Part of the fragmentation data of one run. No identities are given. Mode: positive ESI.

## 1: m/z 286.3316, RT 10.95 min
97.1011 31
106.8889 29
161.1335 36
204.1289 34
206.1066 33
220.9329 31
221.2081 27
243.8798 38
261.9027 31
268.2893 28
269.3006 33
284.1582 30
284.2921 100
284.3299 29

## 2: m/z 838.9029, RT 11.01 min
158.9621 22
226.9500 100
294.9440 13
362.9267 43
430.9096 37
522.5989 14
547.4703 10
566.8822 24
568.8899 11
632.8755 12
634.8786 25
770.8452 18
822.5486 12
829.4363 10

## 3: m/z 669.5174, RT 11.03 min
86.9110 18
158.9643 35
226.9502 100
283.2745 24
294.9334 25
311.2971 18
330.2409 20
362.9285 65
430.9134 38
462.8434 30
602.4781 26
655.6319 19
658.9683 18
667.6802 20

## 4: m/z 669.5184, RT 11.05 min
158.9628 33
160.9672 16
226.9500 100
362.9309 36
430.9117 49
431.9122 25
498.9027 17
566.8974 18
602.4736 20
634.8777 21
636.3950 27
666.7016 19
666.9907 19
667.5527 20

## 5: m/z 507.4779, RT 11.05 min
177.1105 26
180.1021 29
226.9500 74
242.9299 28
270.3119 25
289.1441 25
306.8909 28
369.4266 35
437.2382 26
439.1523 100
441.2527 54
467.1391 30
505.3279 41
505.5391 53

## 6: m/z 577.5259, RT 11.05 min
184.8928 42
187.0331 43
214.1537 43
226.9472 64
371.1545 100
373.1548 47
385.1757 48
475.4128 60
476.4242 62
507.4431 43
536.5795 91
540.3917 42
560.5776 46
574.4949 80

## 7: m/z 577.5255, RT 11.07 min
230.9431 42
252.8861 88
277.1814 44
361.7985 50
430.9184 43
439.1418 45
442.8804 47
507.1486 55
511.1895 45
533.4531 54
534.4646 62
536.5770 52
561.6244 46
575.4157 100

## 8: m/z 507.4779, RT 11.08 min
97.1012 49
167.0597 47
234.0742 45
254.2803 51
269.3127 48
289.8045 49
322.3237 47
336.3663 47
364.6541 47
439.1507 100
474.9343 54
504.3116 72
505.5069 62
505.5450 59

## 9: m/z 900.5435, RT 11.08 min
158.9664 23
226.9502 100
336.9761 25
362.9245 39
386.1294 30
430.9117 75
479.1325 23
522.5955 31
702.8684 24
760.8218 33
837.2668 24
858.4408 26
883.4938 24
897.6045 27

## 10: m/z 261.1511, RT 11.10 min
76.0228 100
125.0703 82
161.0477 75
184.7867 63
184.8841 75
232.2118 72
235.8921 65
259.1741 65
259.2882 100

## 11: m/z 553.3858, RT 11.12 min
226.9523 6
441.2209 10
442.2195 4
464.5103 3
497.2799 100
498.2816 26
499.2851 5
550.4852 6
550.6284 14
550.7138 9
551.0516 4
551.4745 5
551.6324 6
553.3802 13

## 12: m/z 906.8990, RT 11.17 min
158.9666 25
226.9525 100
362.9293 60
430.9169 24
494.5686 16
498.8987 24
511.2481 16
555.2334 14
566.8809 28
608.2574 13
634.8721 24
702.8681 22
703.8832 14
770.8533 18

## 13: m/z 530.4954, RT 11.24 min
158.9667 35
226.9522 100
254.1365 32
285.2921 23
353.1818 28
400.1529 25
430.9185 41
433.2667 28
435.3857 23
463.4035 25
483.9335 23
522.8375 26
527.5641 25
528.5447 33

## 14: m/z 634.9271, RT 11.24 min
158.9631 45
226.9497 100
283.2670 10
294.9397 13
352.8379 10
362.9269 46
430.9125 67
482.5294 9
498.8994 10
504.8817 10
631.5902 13
632.0968 12
633.1076 10
633.4126 19

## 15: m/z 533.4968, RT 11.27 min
132.0840 22
158.9632 30
226.9505 100
227.9555 35
249.1780 27
294.9377 37
331.9207 25
445.3827 20
463.4384 21
489.4741 22
530.4525 69
530.5278 39
531.4620 50
531.5267 36

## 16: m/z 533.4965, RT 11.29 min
158.9635 20
207.0935 18
226.9501 100
270.3138 23
284.2928 25
284.3262 16
312.3390 18
353.2809 16
457.1813 17
530.4634 34
531.3897 31
531.4600 28
531.5274 20
531.5547 24

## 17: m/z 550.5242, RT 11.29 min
268.2993 49
272.1889 65
292.2655 53
338.3509 53
431.3323 49
464.5227 83
497.2796 89
508.4804 49
518.3134 100
547.3708 56
547.5200 48
548.3215 52
548.3555 58
548.8699 95

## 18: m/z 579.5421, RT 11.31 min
158.9689 8
226.9502 10
254.2805 10
280.3111 8
447.8981 11
463.5300 8
464.6960 9
521.5760 8
569.9787 8
576.3994 14
576.5026 10
576.8625 8
577.3629 14
577.4821 100

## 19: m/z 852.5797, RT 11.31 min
116.0702 22
226.9537 20
290.2440 12
430.9202 15
450.3338 19
486.3126 19
504.3281 13
619.3831 14
620.3847 13
802.4831 16
834.5071 100
835.5095 51
836.5009 41
837.5162 27

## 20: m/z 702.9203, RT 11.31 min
158.9644 27
226.9523 98
294.9383 26
362.9291 60
430.9179 100
494.5576 14
498.9031 48
566.8912 20
635.9042 14
696.5175 10
698.9896 15
699.4885 29
699.9925 12
701.3829 15

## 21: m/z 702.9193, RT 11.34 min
158.9646 56
165.1674 8
226.9531 100
227.9658 9
322.9284 8
362.9287 17
430.9159 55
498.9059 23
566.8934 29
698.3628 8
698.9924 23
699.0728 8
699.4960 29
700.0020 15

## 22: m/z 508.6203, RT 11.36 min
102.1032 67
254.2837 51
256.2706 45
258.2878 46
313.9942 46
326.2979 47
371.1595 100
401.1385 46
439.1367 42
452.3315 43
489.8192 46
505.5147 42
506.4453 47
506.5735 74

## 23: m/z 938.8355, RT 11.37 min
158.9638 16
204.9944 10
226.9528 100
362.8858 10
362.9286 27
390.2304 10
413.0135 11
430.9156 18
498.9077 14
504.2478 15
521.2469 12
566.8934 20
770.8549 15
889.6027 10

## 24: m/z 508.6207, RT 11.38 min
217.0199 43
226.9527 100
247.2381 44
270.3155 44
371.1659 69
373.1497 85
395.2340 48
433.7697 44
439.1516 91
443.1191 48
476.2925 46
506.4557 47
506.4943 43
506.5650 81

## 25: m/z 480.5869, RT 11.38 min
130.1727 87
146.1329 93
162.9548 68
193.1259 88
240.9894 67
250.8839 78
325.3422 68
342.0244 78
358.1365 60
436.9874 73
442.2943 78
443.2405 75
477.4341 100
478.7884 60

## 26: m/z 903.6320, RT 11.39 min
148.9826 10
158.9683 11
226.9498 100
362.9246 37
363.9552 10
430.9139 23
498.9092 16
565.2485 11
566.8853 11
634.8738 14
702.8640 25
770.8580 12
885.5552 13
887.5497 19

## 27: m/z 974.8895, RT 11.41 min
158.9643 17
226.9520 100
294.9394 21
362.9308 14
430.9152 17
522.6197 9
566.8940 11
652.2607 11
702.8763 33
770.8616 18
838.8341 21
906.8342 9
910.8207 9
972.5497 10

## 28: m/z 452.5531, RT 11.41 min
90.9757 59
100.0747 60
158.9740 72
179.1079 67
184.8925 100
259.0176 64
318.9927 68
329.1763 58
385.1710 88
405.1861 67
410.9016 64
424.3362 62
450.3704 58
450.4886 58

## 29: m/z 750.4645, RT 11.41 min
226.9529 10
320.8683 5
362.9261 5
430.9143 6
447.8987 7
616.4874 5
655.3032 5
709.3796 100
710.3859 45
711.3804 52
712.3871 21
713.4027 7
735.8988 7
746.8524 8

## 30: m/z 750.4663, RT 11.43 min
158.9631 7
226.9505 11
430.9102 6
494.5656 12
616.4908 7
695.3335 6
696.3521 8
709.3814 100
710.3810 57
711.3821 64
712.3767 25
735.9059 7
746.8412 6
747.8456 6

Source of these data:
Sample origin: Cyanobacteria
MS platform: maXis
Preparation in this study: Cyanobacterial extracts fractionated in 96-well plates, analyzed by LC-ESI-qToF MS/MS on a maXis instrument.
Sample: method: LC-ESI-qToF MS/MS, maXis
Data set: Cyanobacteria
MassIVE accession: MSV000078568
